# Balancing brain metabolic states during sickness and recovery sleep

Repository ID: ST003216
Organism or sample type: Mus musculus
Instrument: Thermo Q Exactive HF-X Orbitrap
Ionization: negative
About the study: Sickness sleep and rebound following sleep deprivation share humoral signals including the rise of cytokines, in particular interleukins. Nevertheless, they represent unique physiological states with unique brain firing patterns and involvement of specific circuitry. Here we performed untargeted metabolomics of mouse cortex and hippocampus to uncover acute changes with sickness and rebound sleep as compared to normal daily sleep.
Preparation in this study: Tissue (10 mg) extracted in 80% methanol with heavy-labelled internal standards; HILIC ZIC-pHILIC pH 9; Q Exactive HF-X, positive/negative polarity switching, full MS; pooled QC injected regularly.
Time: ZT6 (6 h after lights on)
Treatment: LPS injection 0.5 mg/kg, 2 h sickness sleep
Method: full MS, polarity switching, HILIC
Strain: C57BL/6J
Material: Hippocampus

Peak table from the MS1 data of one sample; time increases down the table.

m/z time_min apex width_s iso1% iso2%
129.0192 4.92 4.1e6 9 - -
143.1076 4.92 3.1e6 17 - -
121.0294 4.93 3.9e6 11 - -
103.0148 4.95 4.2e6 7 2 -
328.0450 4.97 4.2e6 28 - -
119.0348 4.97 4.2e5 33 - -
107.0362 5.01 3.4e6 5 - -
109.0406 5.01 2.9e6 5 - -
132.0566 5.01 1.8e6 5 - -
121.0518 5.01 1.3e6 5 - -
148.0515 5.01 1.3e6 5 - -
145.0518 5.01 1.2e6 5 - -
134.0359 5.01 1.2e6 5 - -
136.0514 5.01 1.1e6 5 - -
124.0514 5.01 9.3e5 5 - -
120.0566 5.01 8.6e5 5 - -
133.0518 5.01 8.5e5 5 - -
122.0358 5.01 8.4e5 5 - -
82.0410 5.01 8.1e5 5 - -
150.0671 5.01 8.0e5 5 - -
118.0409 5.01 7.0e5 5 - -
159.0668 5.01 5.8e5 5 - -
110.0358 5.01 5.1e5 5 - -
138.0671 5.01 5.0e5 5 - -
107.0443 5.01 4.5e5 5 - -
108.0202 5.01 4.3e5 5 - -
161.0462 5.01 4.1e5 5 - -
81.0457 5.01 4.0e5 5 - -
166.0618 5.01 3.3e5 8 - -
173.0826 5.01 3.1e5 5 - -
119.0491 5.01 3.1e5 5 - -
121.0405 5.01 2.9e5 7 - -
138.0195 5.05 3.4e6 19 - -
73.0294 5.05 2.1e6 17 - -
329.0483 5.05 4.5e5 27 15 -
157.1232 5.07 4.3e6 111 - -
101.0607 5.07 4.2e6 17 - -
219.1753 5.07 2.9e6 45 - -
112.9855 5.07 7.6e5 21 - -
346.1188 5.07 3.1e5 18 - -
173.0953 5.09 6.3e5 6 - -
109.0406 5.10 3.6e6 5 - -
132.0566 5.10 2.8e6 5 - -
163.0624 5.10 1.9e6 7 - -
121.0518 5.10 1.7e6 6 - -
145.0518 5.10 1.5e6 6 - -
148.0515 5.10 1.4e6 5 - -
91.0300 5.10 1.3e6 7 - -
134.0359 5.10 1.3e6 5 - -
131.0361 5.10 1.2e6 6 - -
120.0566 5.10 1.2e6 5 - -
133.0518 5.10 1.2e6 6 - -
118.0409 5.10 1.1e6 5 - -
122.0358 5.10 1.0e6 6 - -
136.0514 5.10 1.0e6 5 - -
147.0674 5.10 1.0e6 6 - -
171.0669 5.10 9.7e5 5 - -
157.0519 5.10 9.3e5 9 - -
175.0623 5.10 8.5e5 10 - -
92.0253 5.10 8.3e5 15 - -
150.0671 5.10 8.0e5 5 - -
130.0409 5.10 8.0e5 6 - -
124.0514 5.10 7.8e5 5 - -
177.0780 5.10 7.7e5 6 - -
105.0457 5.10 6.3e5 5 - -
186.0783 5.10 6.2e5 6 - -
149.0466 5.10 6.0e5 11 - -
189.0780 5.10 5.9e5 10 - -
162.0672 5.10 5.8e5 9 - -
110.0358 5.10 5.2e5 6 - -
134.0722 5.10 4.8e5 7 - -
138.0671 5.10 4.7e5 5 - -
121.0406 5.10 4.4e5 5 - -
95.0249 5.10 4.4e5 7 - -
173.0829 5.10 4.2e5 5 - -
108.0202 5.10 4.1e5 7 - -
108.0566 5.10 3.8e5 9 - -
187.0618 5.10 3.6e5 5 - -
161.0461 5.10 3.3e5 5 - -
125.0355 5.10 3.1e5 6 - -
173.0462 5.10 3.0e5 5 - -
174.0790 5.10 3.0e5 6 - -
162.0784 5.10 2.9e5 9 - -
322.1141 5.14 3.6e5 29 - -
96.9695 5.16 1.6e6 19 - -
193.0716 5.16 8.9e5 18 7 -
135.0662 5.18 2.5e6 9 - -
146.0457 5.18 1.9e6 15 6 -
75.0087 5.18 9.9e5 33 - -
173.0954 5.20 1.2e6 12 - -
129.0192 5.22 4.1e6 14 - -
217.0828 5.22 2.4e6 28 - -
109.0406 5.24 9.1e5 7 - -
187.0723 5.24 7.8e5 9 - -
189.0403 5.24 7.7e5 10 - -
156.0752 5.24 3.8e5 16 - -
143.1076 5.25 3.1e6 20 - -
112.9859 5.27 6.5e5 9 - -
84.0090 5.29 1.1e6 40 - -
135.9449 5.29 9.5e5 66 - -
135.0662 5.31 2.3e6 6 - -
189.0403 5.31 7.7e5 11 7 -
154.0872 5.31 4.6e5 71 - -
93.0345 5.33 3.6e6 44 - -
166.9935 5.33 1.1e6 32 - -
101.0607 5.35 4.1e6 5 - -
146.0457 5.35 1.5e6 8 - -
76.9700 5.35 6.0e5 26 - -
121.0294 5.37 3.9e6 17 - -
235.0822 5.37 2.7e6 28 10 -
85.0294 5.37 1.2e6 23 - -
134.0471 5.37 9.4e5 24 - -
106.0409 5.39 3.4e6 9 - -
91.0300 5.39 4.2e5 10 - -
99.0087 5.41 6.3e5 28 - -
101.0607 5.42 4.1e6 14 - -
146.0457 5.42 1.1e6 14 - -
87.0451 5.44 3.4e6 11 - -
91.0220 5.46 4.4e6 15 - -
101.0606 5.46 4.0e6 3 - -
106.0409 5.50 2.6e6 6 - -
107.0362 5.50 3.2e5 6 - -
82.0410 5.50 3.0e5 5 - -
187.0723 5.52 2.4e6 30 8 -
91.0300 5.52 3.6e5 6 - -
96.9695 5.54 1.5e6 11 - -
147.0297 5.54 3.2e5 22 - -
129.0192 5.56 4.2e6 18 - -
123.0215 5.58 3.5e5 7 - -
96.9695 5.61 1.5e6 6 - -
111.0086 5.65 6.0e5 128 - -
96.9773 5.65 4.5e5 56 - -
101.0607 5.67 4.0e6 10 - -
123.0215 5.67 3.7e5 9 - -
96.9695 5.69 1.5e6 3 - -
129.0192 5.71 4.3e6 10 - -
87.0451 5.71 3.4e6 27 - -
95.9801 5.71 7.4e5 25 - -
102.0559 5.71 7.0e5 19 - -
101.0607 5.73 4.3e6 23 - -
121.0294 5.73 3.8e6 14 - -
138.0195 5.73 3.5e6 30 - -
128.0352 5.73 2.6e6 7 - -
73.0294 5.73 2.0e6 45 - -
84.0090 5.73 1.2e6 22 - -
85.0294 5.73 1.0e6 10 - -
129.0192 5.75 4.1e6 6 - -
80.9168 5.75 1.5e6 19 - -
78.9188 5.75 1.3e6 19 - -
135.0662 5.75 1.2e6 20 - -
142.9171 5.75 4.7e5 18 - -
106.0409 5.77 2.0e6 8 - -
132.0565 5.77 5.1e5 5 - -
163.0618 5.77 3.7e5 6 - -
121.0518 5.77 3.5e5 7 - -
148.0515 5.77 3.3e5 5 - -
133.0518 5.77 3.0e5 5 - -
136.0515 5.77 2.8e5 5 - -
166.9935 5.78 1.1e6 11 - -
95.9801 5.80 7.4e5 8 - -
140.9191 5.80 4.2e5 19 - -
130.0872 5.84 3.2e6 6 - -
85.0294 5.84 9.7e5 10 - -
270.9458 5.84 7.1e5 22 - -
76.9700 5.84 6.7e5 27 - -
272.9437 5.90 6.9e5 22 7 -
174.9565 5.90 4.3e5 17 - -
320.0919 5.92 3.9e5 19 - -
123.0215 5.95 6.4e5 14 - -
168.0499 5.95 6.3e5 198 - -
73.0294 5.97 2.0e6 42 - -
166.9935 5.97 1.1e6 7 - -
169.0981 5.97 1.0e6 104 - -
155.0461 5.97 4.7e5 19 - -
132.0301 5.97 4.4e5 24 - -
198.9542 5.97 3.4e5 177 - -
136.1010 5.99 4.8e5 12 - -
85.0294 6.01 9.6e5 40 - -
116.0715 6.01 3.6e5 19 - -
128.0352 6.03 3.5e6 25 - -
270.1016 6.03 3.0e5 20 - -
178.0719 6.05 4.2e5 17 - -
264.1087 6.05 3.7e5 17 14 -
202.1083 6.05 2.9e5 16 - -
95.9800 6.07 9.1e5 26 - -
84.0090 6.09 1.1e6 14 - -
107.0362 6.09 3.3e5 5 - -
200.0408 6.11 9.1e5 8 - -
143.1076 6.12 3.1e6 31 - -
219.1753 6.12 3.0e6 44 - -
76.9700 6.12 8.0e5 12 - -
147.0297 6.12 7.2e5 28 - -
174.9565 6.14 5.3e5 14 - -
96.9695 6.18 1.8e6 38 - -
170.9967 6.18 1.0e6 9 - -
135.0311 6.24 1.7e6 6 - -
76.9699 6.24 9.0e5 14 - -
111.0086 6.26 8.2e5 41 - -
303.0111 6.26 3.6e5 23 - -
219.1752 6.28 3.0e6 14 - -
